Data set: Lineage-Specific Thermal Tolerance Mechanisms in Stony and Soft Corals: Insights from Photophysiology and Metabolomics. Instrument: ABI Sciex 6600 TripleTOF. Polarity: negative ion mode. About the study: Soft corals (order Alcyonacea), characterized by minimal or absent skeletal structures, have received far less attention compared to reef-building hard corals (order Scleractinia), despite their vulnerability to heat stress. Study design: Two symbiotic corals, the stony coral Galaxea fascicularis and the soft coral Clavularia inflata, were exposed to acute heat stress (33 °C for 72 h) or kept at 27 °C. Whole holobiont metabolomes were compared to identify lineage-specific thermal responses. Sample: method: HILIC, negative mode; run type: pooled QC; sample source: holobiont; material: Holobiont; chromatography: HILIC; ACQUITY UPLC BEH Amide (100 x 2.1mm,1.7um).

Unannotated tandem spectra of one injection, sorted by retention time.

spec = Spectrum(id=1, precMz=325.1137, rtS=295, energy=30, peakList=[(59.0157,1000),(61.9869,878),(85.0272,343),(94.0281,361),(96.0459,122),(113.0199,264),(298.1035,963)])

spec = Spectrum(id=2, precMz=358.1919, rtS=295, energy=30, peakList=[(61.9884,152),(96.0074,47),(130.0865,441),(165.1043,62),(166.0822,249),(225.1550,363),(235.1791,519),(243.1581,151),(261.1513,156),(323.1468,1000),(323.1652,739)])

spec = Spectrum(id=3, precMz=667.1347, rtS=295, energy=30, peakList=[(667.1371,1000)])

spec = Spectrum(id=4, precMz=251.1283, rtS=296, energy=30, peakList=[(61.9890,1000)])

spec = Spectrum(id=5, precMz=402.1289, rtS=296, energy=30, peakList=[(59.0137,154),(61.9881,1000),(141.0263,159),(142.0438,80),(281.1105,448),(341.9965,494)])

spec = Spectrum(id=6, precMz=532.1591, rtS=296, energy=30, peakList=[(61.9883,1000),(134.0434,52)])

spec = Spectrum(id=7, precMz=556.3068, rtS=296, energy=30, peakList=[(116.0709,47),(257.1563,23),(556.3145,1000)])

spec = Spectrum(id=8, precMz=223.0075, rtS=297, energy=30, peakList=[(59.0135,87),(90.9706,976),(102.9700,961),(120.9776,1000),(182.9194,512)])

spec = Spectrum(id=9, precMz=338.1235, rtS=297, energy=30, peakList=[(58.9973,101),(248.9791,1000)])

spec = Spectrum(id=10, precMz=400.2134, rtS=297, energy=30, peakList=[(61.9867,78),(88.0403,373),(158.0924,1000),(267.1794,650),(400.2090,597)])

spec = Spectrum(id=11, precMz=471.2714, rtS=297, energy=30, peakList=[(130.0859,535),(180.1024,210),(209.0954,226),(454.2358,1000)])

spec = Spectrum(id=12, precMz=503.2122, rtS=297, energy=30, peakList=[(61.9911,729),(182.0464,1000),(201.1221,525),(372.1299,357),(503.2120,415)])

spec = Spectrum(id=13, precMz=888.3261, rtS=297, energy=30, peakList=[(568.2833,198),(568.3033,132),(612.3004,51),(800.3376,196),(888.3366,1000)])

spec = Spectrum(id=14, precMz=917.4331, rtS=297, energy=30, peakList=[(824.4258,256),(854.4313,1000),(854.4783,29),(917.4333,330)])

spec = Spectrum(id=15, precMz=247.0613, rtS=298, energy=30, peakList=[(83.0152,1000)])

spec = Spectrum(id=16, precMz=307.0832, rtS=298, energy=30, peakList=[(85.0079,688),(101.0247,1000)])

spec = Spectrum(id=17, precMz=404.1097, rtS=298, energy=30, peakList=[(61.9867,1000),(142.0488,252),(201.0216,300)])

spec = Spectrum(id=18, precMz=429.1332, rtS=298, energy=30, peakList=[(61.9887,1000)])

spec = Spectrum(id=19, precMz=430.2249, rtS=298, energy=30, peakList=[(61.9887,1000),(62.9889,121),(144.0802,320),(386.2032,433)])

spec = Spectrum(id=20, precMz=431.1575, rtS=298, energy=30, peakList=[(59.0136,627),(61.9894,1000)])

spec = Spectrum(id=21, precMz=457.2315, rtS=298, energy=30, peakList=[(309.1366,754),(440.2525,1000)])

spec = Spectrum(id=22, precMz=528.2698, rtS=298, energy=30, peakList=[(528.2605,1000)])

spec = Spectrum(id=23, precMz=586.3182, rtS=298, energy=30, peakList=[(114.0569,102),(342.2158,883),(402.1948,383),(444.1388,201),(471.2452,622),(542.2916,1000)])

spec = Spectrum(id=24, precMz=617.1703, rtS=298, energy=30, peakList=[(128.0343,154),(249.0554,1000),(573.3180,271)])

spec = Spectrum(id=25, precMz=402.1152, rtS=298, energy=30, peakList=[(55.0185,46),(59.0131,50),(61.9882,665),(83.0128,205),(131.0431,37),(142.0504,1000),(157.0539,81),(236.9941,100),(243.1494,300),(281.1026,272),(287.1746,220),(372.2042,313)])

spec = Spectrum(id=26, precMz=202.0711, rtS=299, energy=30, peakList=[(59.0139,1000),(60.0182,91)])

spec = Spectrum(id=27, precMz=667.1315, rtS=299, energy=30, peakList=[(665.0298,5),(667.1393,1000)])

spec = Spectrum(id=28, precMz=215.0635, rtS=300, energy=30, peakList=[(114.9727,1000),(130.9485,711)])

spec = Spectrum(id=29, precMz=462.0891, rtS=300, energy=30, peakList=[(96.9598,27),(240.9943,56),(241.0078,84),(361.0367,51),(462.0902,1000)])

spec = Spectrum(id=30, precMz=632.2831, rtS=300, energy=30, peakList=[(265.1441,1000),(595.9516,36),(602.3112,146)])

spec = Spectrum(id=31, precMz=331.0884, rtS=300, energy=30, peakList=[(61.9879,1000)])

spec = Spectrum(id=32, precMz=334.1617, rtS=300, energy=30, peakList=[(59.0143,1000),(82.0302,917),(113.0334,923)])

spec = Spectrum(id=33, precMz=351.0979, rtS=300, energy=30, peakList=[(308.0880,1000)])

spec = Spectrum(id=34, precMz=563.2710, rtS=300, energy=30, peakList=[(248.9641,399),(563.2785,1000)])

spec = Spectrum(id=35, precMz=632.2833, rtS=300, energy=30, peakList=[(265.1454,1000),(588.2057,88),(588.2925,22),(610.2896,157),(632.2925,114)])

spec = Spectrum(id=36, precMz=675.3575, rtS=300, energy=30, peakList=[(61.9878,505),(427.2592,104),(612.3663,1000),(612.3913,83)])

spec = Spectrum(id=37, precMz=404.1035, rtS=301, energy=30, peakList=[(61.9882,1000),(142.0492,619),(260.0835,559),(341.1759,640)])

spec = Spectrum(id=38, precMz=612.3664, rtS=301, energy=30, peakList=[(258.1082,14),(314.2127,16),(328.1813,8),(340.1916,8),(371.1834,26),(371.2713,17),(427.2653,339),(428.2776,83),(499.3172,139),(550.1078,52),(594.3239,43),(610.4092,11),(612.3736,1000)])

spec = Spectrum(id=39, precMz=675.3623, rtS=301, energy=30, peakList=[(61.9884,563),(428.2853,43),(612.3603,1000),(675.3689,402)])

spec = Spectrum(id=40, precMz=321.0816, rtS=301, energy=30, peakList=[(59.0143,863),(141.0040,1000),(214.1130,411)])

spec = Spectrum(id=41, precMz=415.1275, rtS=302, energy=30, peakList=[(61.9873,224),(113.0174,909),(197.0869,1000),(241.0728,664),(241.0851,664),(342.1810,527)])

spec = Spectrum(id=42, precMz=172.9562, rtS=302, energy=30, peakList=[(76.9684,116),(136.9362,1000),(154.9439,165)])

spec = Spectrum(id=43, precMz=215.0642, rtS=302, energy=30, peakList=[(59.0116,955),(114.9738,1000)])

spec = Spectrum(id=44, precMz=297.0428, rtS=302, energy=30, peakList=[(61.9879,628),(94.9784,519),(157.0643,1000)])

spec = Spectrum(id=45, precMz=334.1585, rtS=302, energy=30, peakList=[(42.0011,165),(59.0146,749),(82.0258,154),(113.0387,271),(139.0545,1000)])

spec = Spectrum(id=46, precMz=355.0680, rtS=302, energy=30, peakList=[(59.0132,1000),(114.0548,695)])

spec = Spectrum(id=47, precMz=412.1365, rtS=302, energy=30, peakList=[(114.0555,35),(152.9932,1000),(325.0996,625)])

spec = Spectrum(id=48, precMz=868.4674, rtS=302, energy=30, peakList=[(251.1066,220),(832.1908,1000)])

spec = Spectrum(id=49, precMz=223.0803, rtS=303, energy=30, peakList=[(59.0135,1000),(90.9707,72),(100.9765,122),(182.9139,20)])

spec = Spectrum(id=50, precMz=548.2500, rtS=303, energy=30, peakList=[(385.1716,524),(386.1623,787),(398.1615,426),(460.2107,573),(504.2220,479),(504.2355,360),(548.2550,1000)])

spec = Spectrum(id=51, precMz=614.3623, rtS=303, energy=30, peakList=[(429.2608,197),(429.2779,49),(614.3704,1000)])

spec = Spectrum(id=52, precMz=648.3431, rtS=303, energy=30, peakList=[(427.2625,51),(442.3077,22),(612.3649,1000),(648.3415,66)])

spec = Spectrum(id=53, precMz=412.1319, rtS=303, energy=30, peakList=[(152.9988,1000),(325.1018,761)])

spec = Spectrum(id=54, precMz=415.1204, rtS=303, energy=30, peakList=[(113.0104,80),(127.0321,169),(197.0907,1000),(241.0770,815),(396.8620,448)])

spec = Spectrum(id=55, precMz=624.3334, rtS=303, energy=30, peakList=[(509.3130,190),(624.3275,1000)])

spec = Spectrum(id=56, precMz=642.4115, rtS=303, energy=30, peakList=[(598.3898,1000),(642.4034,460)])

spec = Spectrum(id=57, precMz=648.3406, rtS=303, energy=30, peakList=[(427.2623,51),(612.3701,1000),(648.3346,68)])

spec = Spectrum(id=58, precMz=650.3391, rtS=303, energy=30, peakList=[(114.0578,72),(427.2394,104),(427.2640,244),(612.3463,333),(612.3734,1000),(612.4015,125),(612.4518,167),(614.3719,376),(632.2111,212)])

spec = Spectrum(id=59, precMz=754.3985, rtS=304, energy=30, peakList=[(634.3364,1000),(634.3741,308),(754.3892,839)])

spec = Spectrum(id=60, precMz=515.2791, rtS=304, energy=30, peakList=[(61.9890,24),(455.1403,22),(471.2560,1000),(515.2853,484)])

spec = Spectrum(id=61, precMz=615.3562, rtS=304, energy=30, peakList=[(157.0885,8),(615.3542,1000)])

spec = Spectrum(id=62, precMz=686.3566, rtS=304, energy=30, peakList=[(72.9953,83),(612.3484,320),(612.3843,1000),(686.3502,127)])

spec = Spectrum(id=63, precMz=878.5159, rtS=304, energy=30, peakList=[(265.1435,1000)])

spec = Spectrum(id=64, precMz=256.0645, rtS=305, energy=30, peakList=[(59.0106,232),(61.9883,1000),(114.0565,522),(196.0523,281)])

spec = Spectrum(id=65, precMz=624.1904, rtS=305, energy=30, peakList=[(86.0297,22),(120.0147,49),(128.0353,122),(171.0760,81),(231.0443,35),(249.0539,1000),(249.1128,26),(495.1662,36),(509.3244,22),(624.1914,249)])

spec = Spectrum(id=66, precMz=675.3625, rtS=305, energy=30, peakList=[(61.9882,555),(427.2637,35),(612.3670,1000),(675.3657,254)])

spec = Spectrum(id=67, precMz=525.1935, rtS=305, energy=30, peakList=[(61.9896,331),(128.0327,653),(185.0526,1000)])

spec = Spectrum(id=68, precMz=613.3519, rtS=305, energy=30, peakList=[(314.1636,8),(427.2438,6),(428.2478,39),(429.2917,5),(613.3552,1000)])

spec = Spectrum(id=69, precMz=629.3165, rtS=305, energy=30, peakList=[(585.3147,822),(599.3256,936),(611.3362,315),(613.3546,1000)])

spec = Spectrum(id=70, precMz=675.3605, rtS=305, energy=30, peakList=[(61.9887,585),(427.2614,38),(427.2791,27),(612.3721,1000),(675.3665,326)])

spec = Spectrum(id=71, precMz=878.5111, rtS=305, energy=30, peakList=[(265.1439,1000),(878.5118,365)])

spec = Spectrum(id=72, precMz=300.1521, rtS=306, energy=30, peakList=[(61.9878,195),(85.0135,305),(94.0293,1000),(128.0757,47),(129.1021,47),(158.0821,156),(197.1206,232),(197.1373,174),(223.1036,278),(224.0251,124),(273.1527,205)])

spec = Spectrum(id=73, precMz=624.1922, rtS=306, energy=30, peakList=[(114.0571,44),(120.0112,54),(128.0345,100),(171.0750,83),(215.0683,114),(249.0531,1000),(249.0939,32),(374.1089,36),(495.1537,45),(578.1299,29),(606.1545,40),(624.1890,418)])

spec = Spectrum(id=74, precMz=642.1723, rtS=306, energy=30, peakList=[(598.3865,33),(598.4139,5),(598.4316,8),(640.1213,11),(642.1756,1000)])

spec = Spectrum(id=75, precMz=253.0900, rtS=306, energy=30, peakList=[(59.0126,1000)])

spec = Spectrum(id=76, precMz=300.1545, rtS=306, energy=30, peakList=[(94.0305,1000),(96.0117,81),(223.1019,616)])

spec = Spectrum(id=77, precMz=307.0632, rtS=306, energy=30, peakList=[(59.0149,129),(142.9851,601),(222.9049,1000),(247.0384,526),(270.9341,551)])

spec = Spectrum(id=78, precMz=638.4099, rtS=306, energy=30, peakList=[(638.3495,169),(638.4179,1000),(638.4414,260)])

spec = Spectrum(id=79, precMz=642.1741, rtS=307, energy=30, peakList=[(598.3990,18),(624.3146,18),(640.1465,11),(642.1808,1000)])

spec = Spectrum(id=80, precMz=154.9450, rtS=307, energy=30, peakList=[(59.0143,1000),(76.9705,51),(136.9396,23)])

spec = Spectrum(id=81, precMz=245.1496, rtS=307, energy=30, peakList=[(59.0138,71),(116.9521,1000)])

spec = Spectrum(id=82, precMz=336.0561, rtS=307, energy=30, peakList=[(67.0273,167),(78.9584,61),(96.9628,335),(110.0334,1000),(110.9914,143),(225.0100,868),(257.9236,219)])

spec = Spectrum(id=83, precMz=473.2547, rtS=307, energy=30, peakList=[(61.9921,234),(127.0535,84),(128.0341,294),(145.1001,179),(146.0448,179),(241.1148,461),(243.1674,579),(300.1798,515),(300.1944,193),(429.2237,461),(429.2485,1000),(429.2883,923),(473.2549,969)])

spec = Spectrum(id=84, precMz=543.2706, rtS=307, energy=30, peakList=[(114.0518,1000)])

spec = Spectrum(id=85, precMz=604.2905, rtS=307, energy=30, peakList=[(128.0337,30),(265.1413,21),(277.1213,22),(604.2941,1000)])

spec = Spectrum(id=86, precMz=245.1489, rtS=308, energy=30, peakList=[(116.9512,1000),(139.0653,242)])

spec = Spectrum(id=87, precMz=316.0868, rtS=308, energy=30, peakList=[(61.9893,1000),(148.0377,147),(256.2332,155)])

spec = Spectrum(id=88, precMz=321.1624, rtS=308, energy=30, peakList=[(41.9998,175),(60.9936,1000),(74.0247,580),(100.0139,202),(101.0241,508),(156.0645,505),(185.0979,275),(197.1220,378),(229.1165,408)])

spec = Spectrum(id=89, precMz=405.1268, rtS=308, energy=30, peakList=[(59.0160,405),(111.0181,1000),(111.0306,333)])

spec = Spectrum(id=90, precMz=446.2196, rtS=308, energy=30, peakList=[(61.9880,294),(172.1059,654),(372.1870,361),(402.1928,1000),(446.2203,790)])

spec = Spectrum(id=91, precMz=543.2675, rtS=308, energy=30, peakList=[(499.2478,1000),(516.2692,508)])
